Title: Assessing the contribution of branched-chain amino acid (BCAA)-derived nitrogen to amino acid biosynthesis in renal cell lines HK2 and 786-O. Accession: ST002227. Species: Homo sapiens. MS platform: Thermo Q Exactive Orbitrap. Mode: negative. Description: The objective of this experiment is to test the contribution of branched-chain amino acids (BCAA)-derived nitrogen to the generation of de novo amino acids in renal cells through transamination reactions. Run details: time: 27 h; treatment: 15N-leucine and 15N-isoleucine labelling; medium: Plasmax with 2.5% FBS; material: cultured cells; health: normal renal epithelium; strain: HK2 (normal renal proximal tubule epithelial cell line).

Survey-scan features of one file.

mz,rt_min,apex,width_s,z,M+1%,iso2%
84.009,13.14,7.2e5,39,-,-,-
254.903,13.14,3.2e5,11,-,-,-
97.959,13.14,1.7e5,16,-,-,-
196.923,13.14,1.4e5,6,-,-,-
216.918,13.14,1.0e5,13,-,-,-
236.892,13.14,6.2e4,8,-,-,-
194.927,13.16,7.4e5,9,-,-,-
368.014,13.16,7.5e4,10,-,-,-
75.008,13.16,6.2e4,25,-,-,-
293.533,13.16,5.7e4,13,-,-,-
284.948,13.16,5.5e4,10,-,-,-
85.029,13.18,4.1e5,18,-,-,-
367.017,13.18,3.8e5,13,-,-,-
174.937,13.18,3.4e5,15,-,-,-
125.899,13.18,2.1e5,11,-,-,-
118.942,13.18,1.4e5,15,-,-,-
272.913,13.18,9.4e4,15,-,-,-
314.895,13.18,7.0e4,13,-,-,-
234.007,13.18,6.5e4,14,-,-,-
130.087,13.18,6.4e4,14,-,-,-
350.890,13.18,6.0e4,11,-,-,-
264.941,13.20,7.6e5,9,-,-,-
111.008,13.20,5.3e5,23,-,-,-
611.143,13.20,2.7e5,11,1,59,25
305.068,13.20,2.4e5,10,2,33,-
261.072,13.20,1.7e5,10,-,-,-
176.926,13.20,1.2e5,9,-,-,-
252.914,13.20,1.0e5,19,-,-,-
130.022,13.20,9.9e4,10,-,-,-
266.899,13.23,3.3e5,10,-,-,-
324.918,13.23,1.8e5,13,-,-,-
603.964,13.23,1.1e5,20,-,-,-
264.473,13.23,7.7e4,5,-,-,-
156.961,13.23,5.3e4,13,-,-,-
247.056,13.25,3.2e5,11,1,5,-
264.951,13.25,3.1e5,10,-,-,-
80.965,13.25,1.7e5,33,-,-,-
96.966,13.25,1.7e5,25,-,-,-
352.967,13.25,1.1e5,9,-,-,-
334.956,13.25,9.3e4,8,-,-,-
625.945,13.25,8.2e4,25,-,-,-
229.046,13.25,6.8e4,13,-,-,-
348.901,13.25,6.0e4,20,-,-,-
116.928,13.27,5.4e5,28,-,-,-
246.061,13.27,1.4e5,10,-,-,-
148.964,13.27,7.3e4,4,-,-,-
125.900,13.29,2.1e5,11,-,-,-
244.951,13.29,1.8e5,13,-,-,-
322.929,13.31,8.7e4,14,-,-,-
226.941,13.31,8.2e4,15,-,-,-
248.053,13.31,6.8e4,11,-,-,-
176.895,13.31,5.8e4,14,-,-,-
261.149,13.31,5.3e4,10,-,-,-
274.056,13.33,8.1e4,11,-,-,-
105.936,13.35,7.0e5,29,-,-,-
170.996,13.35,5.3e5,87,-,-,-
263.474,13.35,2.6e5,33,-,-,-
330.901,13.35,1.1e5,20,-,-,-
276.869,13.35,9.5e4,19,-,-,-
545.966,13.35,8.3e4,20,-,-,-
392.857,13.35,7.2e4,10,-,-,-
307.072,13.35,5.9e4,14,-,-,-
350.900,13.35,5.5e4,11,-,-,-
352.849,13.37,3.5e5,25,1,21,-
402.010,13.37,1.3e5,38,-,-,-
543.934,13.37,5.6e4,29,-,-,-
527.954,13.39,7.2e5,44,1,39,24
214.832,13.39,8.3e4,89,-,-,-
430.825,13.39,7.2e4,16,-,-,-
309.100,13.39,5.3e4,15,-,-,-
228.920,13.41,1.1e5,18,-,-,-
263.974,13.41,8.3e4,36,-,-,-
254.874,13.41,6.2e4,106,-,-,-
202.942,13.41,5.7e4,16,-,-,-
252.923,13.44,3.2e5,29,-,-,-
275.871,13.44,2.2e5,30,-,-,-
125.899,13.44,2.1e5,9,-,-,-
312.890,13.44,1.4e5,19,-,-,-
358.868,13.44,1.0e5,76,-,-,-
94.983,13.44,8.1e4,10,-,-,-
195.991,13.44,6.6e4,23,-,-,-
390.867,13.44,5.4e4,13,-,-,-
354.060,13.46,8.2e4,9,-,-,-
290.967,13.46,7.6e4,10,-,-,-
360.033,13.46,5.8e4,6,-,-,-
118.951,13.48,3.6e5,5,-,-,-
80.011,13.48,2.3e5,257,-,-,-
94.993,13.48,1.6e5,28,-,-,-
175.024,13.48,8.3e4,19,-,-,-
262.056,13.50,3.9e5,11,1,8,-
219.163,13.50,9.6e4,40,-,-,-
263.053,13.50,7.8e4,11,-,-,-
380.850,13.50,7.7e4,75,-,-,-
244.045,13.50,6.3e4,13,-,-,-
275.016,13.50,5.8e4,16,-,-,-
374.833,13.52,6.0e4,6,-,-,-
549.937,13.52,5.8e4,28,-,-,-
191.047,13.56,2.8e5,18,-,-,-
158.943,13.56,1.9e5,98,-,-,-
80.916,13.56,1.6e5,36,-,-,-
